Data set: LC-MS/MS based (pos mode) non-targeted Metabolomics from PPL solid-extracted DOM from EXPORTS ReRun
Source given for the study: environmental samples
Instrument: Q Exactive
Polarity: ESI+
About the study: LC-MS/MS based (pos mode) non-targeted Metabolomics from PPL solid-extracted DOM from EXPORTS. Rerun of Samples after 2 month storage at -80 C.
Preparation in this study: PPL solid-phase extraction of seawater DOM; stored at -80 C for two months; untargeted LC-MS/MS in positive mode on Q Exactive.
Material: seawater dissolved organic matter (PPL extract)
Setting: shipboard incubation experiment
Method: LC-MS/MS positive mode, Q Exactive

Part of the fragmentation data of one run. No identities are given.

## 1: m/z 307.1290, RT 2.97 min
307.1261 100
289.1495 29
289.1153 31
261.1181 33
243.1004 26
215.1060 29
201.0909 26
187.1123 24
187.0751 19
173.0964 38
170.0809 20
161.0961 25
157.1011 21
145.1011 22
143.0855 21
140.0710 32
131.0855 20
124.0758 27

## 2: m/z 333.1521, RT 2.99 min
333.1486 100
315.1285 5
287.1292 7
287.0940 5
269.1167 5
241.1218 8
241.0862 5
213.0903 7
199.1108 6
199.0743 5
197.0954 6
185.0961 5
173.0958 6
171.1167 6
159.0798 5
157.1006 7
143.0854 7
74.0973 11

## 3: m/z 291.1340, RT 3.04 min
291.1322 100
274.1069 25
273.1213 22
273.0848 19
246.1131 25
245.1255 33
231.1032 19
228.1016 20
227.1065 16
203.1066 19
199.1118 17
189.0910 17
185.0958 19
171.1166 17
159.0804 19
157.1013 27
145.1012 20
136.0756 18

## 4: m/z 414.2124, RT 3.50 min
333.1317 4
315.1206 4
217.9508 6
74.0971 100
57.0706 12

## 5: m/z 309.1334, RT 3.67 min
291.1260 85
263.1302 69
245.1164 100
217.1216 67
217.0853 87
203.1067 98
199.1117 68
189.0908 94
185.0958 62
175.1124 74
175.0750 79
161.0955 81
159.1168 64
159.0806 62
157.1013 81
145.1016 67
131.0860 67
119.0856 65

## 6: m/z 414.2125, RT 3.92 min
218.0828 8
74.0971 100
57.0706 10

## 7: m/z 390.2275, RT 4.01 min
390.2258 100
372.2153 2
346.2382 12
328.2257 3
256.1548 18
224.1290 8
220.1335 18
219.1023 4
206.1171 3
153.0910 3
127.0760 3
125.0954 2
114.0916 8
107.0856 7
96.0808 4
93.0701 3
74.0970 27
57.0705 3

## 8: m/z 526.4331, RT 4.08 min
453.3435 100
435.3331 37
336.2280 10
326.2808 7
226.1914 11
210.1489 32
209.1649 34
182.1541 9
139.0867 4
100.1125 37

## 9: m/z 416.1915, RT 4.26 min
285.0094 12
218.2143 8
74.0971 100
57.0706 11

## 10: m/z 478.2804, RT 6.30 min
217.9137 13
74.0971 100
57.0705 11

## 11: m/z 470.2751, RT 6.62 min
230.9415 35
220.9458 8
218.0565 7
216.9388 9
150.0304 4
94.0418 5
74.0971 100
57.0705 11

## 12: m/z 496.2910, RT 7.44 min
218.0153 12
74.0971 100
57.0706 14

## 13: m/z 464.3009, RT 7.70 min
218.0262 13
74.0971 100
57.0706 10

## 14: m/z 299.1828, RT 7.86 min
299.1854 100
281.1525 10
281.1183 10
253.1582 10
253.1241 10
239.1067 9
225.1676 6
219.1287 16
219.1036 8
211.1483 9
209.1316 7
197.1324 13
195.1163 8
183.1172 10
149.9410 17
131.9299 6
119.0857 6
81.0705 8

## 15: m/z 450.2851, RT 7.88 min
218.1573 5
218.1317 11
74.0971 100
57.0706 10

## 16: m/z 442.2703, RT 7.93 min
267.1011 9
181.0647 25
74.0971 100
57.0706 11

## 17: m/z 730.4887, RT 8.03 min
336.1238 5
269.0268 6
185.1590 10
183.1625 53
147.1853 7
88.1075 6
74.0971 100
61.0445 5
53.8986 5

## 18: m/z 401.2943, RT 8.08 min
323.1620 4
303.3336 5
227.1069 4
218.0191 22
185.1326 4
183.1621 8
119.0855 4
74.0971 100
57.0708 4

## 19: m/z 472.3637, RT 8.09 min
359.0284 31
342.9961 13
324.9868 7
219.0126 13
91.0579 40
74.0971 100
73.0474 28
57.0707 6

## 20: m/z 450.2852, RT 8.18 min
218.1281 15
74.0971 100
57.0707 10

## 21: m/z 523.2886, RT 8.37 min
523.2887 100
465.2857 9
455.2024 3
435.2030 3
364.1344 3
303.3365 4
185.0422 3
104.9588 3
75.1005 4
74.0971 43

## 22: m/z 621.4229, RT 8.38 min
621.4194 31
303.3267 5
220.2269 13
185.1592 6
183.1624 36
147.1858 8
74.0970 100

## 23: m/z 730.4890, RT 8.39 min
577.6330 4
390.7549 5
314.9497 5
303.3418 5
218.9595 26
185.1594 14
183.1625 67
147.1855 10
83.0731 6
79.0598 4
74.0970 100

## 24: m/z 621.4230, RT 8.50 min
621.4174 11
530.3230 4
303.3318 5
218.1708 16
218.1451 7
185.1591 10
183.1626 46
147.1858 10
74.0971 100

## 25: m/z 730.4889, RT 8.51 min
303.3424 6
292.2275 6
259.3124 5
218.1414 37
185.1583 10
183.1625 72
165.0832 5
147.1849 9
103.1008 5
74.0970 100
61.0631 6
57.0706 6

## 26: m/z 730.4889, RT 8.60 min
615.2333 4
357.3969 6
346.2449 5
271.1986 5
185.1594 17
183.1623 81
147.1853 11
74.0971 100

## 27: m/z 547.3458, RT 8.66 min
547.3462 100
345.4161 5
344.7697 5
340.1968 5
248.2612 5
144.9884 4
75.1004 7
74.0971 46
74.0928 6
57.0706 7

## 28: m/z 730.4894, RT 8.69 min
222.2300 8
185.1593 10
183.1623 65
147.1855 13
74.0970 100

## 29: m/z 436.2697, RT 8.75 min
303.3418 5
110.1160 5
74.0971 100
57.0705 6

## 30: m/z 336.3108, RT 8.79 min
308.7547 5
303.3374 15
133.8476 6
74.0971 100
57.0707 14

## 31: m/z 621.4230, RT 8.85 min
402.2827 5
314.2123 6
231.1353 5
189.1334 5
185.1591 15
183.1625 43
147.1853 11
74.0971 100
57.0706 6
55.0474 6
51.0080 4
50.9874 5
50.9848 5

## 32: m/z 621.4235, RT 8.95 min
530.0245 4
303.3412 5
185.1594 12
183.1625 42
147.1858 8
74.0971 100

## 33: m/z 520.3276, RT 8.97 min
218.0251 21
74.0971 100
57.0706 12

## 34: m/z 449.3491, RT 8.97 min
376.2597 89
302.1854 5
292.2009 4
74.0972 100
57.0708 12

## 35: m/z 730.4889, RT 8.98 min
222.8097 6
185.1593 10
183.1623 68
147.1853 12
74.0971 100

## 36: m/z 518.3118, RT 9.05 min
303.3305 8
217.0389 34
74.0971 100
57.0707 14

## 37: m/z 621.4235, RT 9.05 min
534.2960 5
223.2558 9
185.1588 12
183.1625 47
147.1856 5
74.0971 100

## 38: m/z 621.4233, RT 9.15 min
567.0022 4
404.2392 4
185.1596 11
183.1625 59
147.1854 10
115.0917 4
86.0996 4
74.0971 100

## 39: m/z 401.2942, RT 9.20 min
217.8102 22
183.1623 8
119.0857 4
74.0971 100
57.0706 6

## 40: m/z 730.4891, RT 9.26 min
311.9840 4
303.3280 5
274.9204 4
185.1593 16
183.1623 74
147.1855 10
74.0971 100

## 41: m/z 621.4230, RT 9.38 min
353.1323 5
218.7666 21
185.1592 10
183.1622 30
147.1854 6
74.0971 100

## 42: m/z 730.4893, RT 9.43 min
547.0441 5
437.2343 4
334.3067 4
327.2285 4
303.3456 4
292.2275 8
217.2588 23
217.2320 13
185.1597 16
183.1623 76
147.1858 11
142.1133 4
74.0971 100
61.0466 4

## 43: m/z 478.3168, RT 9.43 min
303.3187 4
220.1202 12
74.0971 100
57.0706 14

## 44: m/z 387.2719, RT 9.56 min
387.2716 100
288.7204 4
159.1159 4
133.1008 5
131.0852 5
121.1014 6
107.0855 6
95.0862 5
74.0970 15
59.0498 13

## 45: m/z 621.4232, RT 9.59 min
621.4223 9
434.2085 5
291.9341 4
185.1587 10
183.1622 45
147.1852 10
74.0971 100

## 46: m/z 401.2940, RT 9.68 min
303.3405 7
217.0421 17
217.0153 12
183.1622 10
161.0963 4
135.0807 5
74.0970 100

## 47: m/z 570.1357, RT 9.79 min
387.6071 4
342.0826 4
219.6490 20
74.0971 100
58.3727 4
57.0707 12
55.3365 5

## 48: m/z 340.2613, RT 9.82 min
98.9846 42
74.0970 100
57.0706 15

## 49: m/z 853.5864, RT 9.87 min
853.5872 100
755.6553 6
426.8787 7
96.1083 5
74.0970 11

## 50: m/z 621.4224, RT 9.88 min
303.3260 5
218.0746 5
218.0477 18
185.1589 10
183.1626 41
74.0971 100

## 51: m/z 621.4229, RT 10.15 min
217.8205 22
185.1593 11
183.1627 48
147.1855 9
74.0971 100

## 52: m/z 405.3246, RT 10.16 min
100.0517 4
74.0971 100
57.0706 11

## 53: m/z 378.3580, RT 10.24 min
303.3223 4
242.9899 21
217.9180 20
217.8921 5
74.0971 100
57.0706 9

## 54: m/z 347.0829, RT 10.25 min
347.0840 100
303.3278 9
265.1579 18
253.0185 25
235.0086 23
223.1116 7
171.7961 5
73.8901 5
63.9582 6

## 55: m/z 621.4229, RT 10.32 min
621.4236 6
223.9217 5
185.1597 11
183.1624 48
147.1857 8
74.0971 100

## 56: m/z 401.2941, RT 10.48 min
183.1622 8
80.9487 4
74.0971 100
57.0707 6

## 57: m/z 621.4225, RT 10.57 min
185.1595 14
183.1624 55
147.1858 9
74.0971 100

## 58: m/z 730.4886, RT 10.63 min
292.2265 4
185.1594 15
183.1623 79
147.1858 12
74.0970 100

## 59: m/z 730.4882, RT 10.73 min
292.2275 6
185.1589 16
183.1623 84
147.1857 12
74.0970 100

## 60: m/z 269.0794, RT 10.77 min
269.0792 38
240.1497 4
218.7595 21
177.8428 5
142.9386 100
113.9774 4

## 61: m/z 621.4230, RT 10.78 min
217.9473 5
185.1595 13
183.1624 55
147.1858 10
74.0971 100

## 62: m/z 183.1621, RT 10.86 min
159.9692 5
131.9745 10
113.9640 20
74.0971 100
72.9378 5
57.0706 8

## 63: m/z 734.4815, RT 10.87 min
294.2245 5
185.1595 47
183.1625 51
147.1856 14
74.0971 100

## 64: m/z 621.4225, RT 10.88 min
358.2361 18
340.2691 10
340.2253 4
322.2594 6
185.1594 13
183.1625 56
147.1859 10
74.0971 100

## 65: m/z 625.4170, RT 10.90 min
303.3307 5
217.0246 16
185.1593 35
183.1623 22
147.1859 9
75.1005 5
74.0971 100

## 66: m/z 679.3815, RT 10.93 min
352.1833 5
243.1176 7
241.1203 14
205.1449 21
185.1589 5
183.1618 21
134.0521 22
132.0553 100
96.0790 7
75.1002 5
74.0971 80

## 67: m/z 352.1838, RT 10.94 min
303.3378 7
303.3023 4
217.1417 36
134.0522 19
132.0552 39
96.0785 16
74.0971 100

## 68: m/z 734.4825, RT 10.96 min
294.2250 4
217.1645 13
185.1593 39
183.1626 45
147.1858 9
74.0971 100

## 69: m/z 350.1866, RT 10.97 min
132.0553 57
96.0786 16
80.9483 8
74.0971 100

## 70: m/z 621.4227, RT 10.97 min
185.1593 12
183.1624 55
147.1858 10
74.0971 100

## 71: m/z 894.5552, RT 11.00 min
459.4210 5
403.2918 22
401.2929 16
303.3246 9
294.2234 7
292.2284 7
217.0850 41
185.1594 29
183.1623 100
147.1853 12
74.0971 87

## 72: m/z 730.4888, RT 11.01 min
292.2292 5
185.1596 16
183.1624 82
147.1857 14
74.0971 100

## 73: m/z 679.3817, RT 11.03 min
352.1820 4
243.1166 8
241.1201 10
207.1398 4
205.1442 13
185.1599 4
183.1623 13
142.1590 20
134.0527 18
132.0553 100
96.0785 9
74.0971 70

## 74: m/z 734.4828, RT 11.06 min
294.2238 5
217.9032 14
185.1592 50
183.1625 56
147.1853 14
74.0971 100
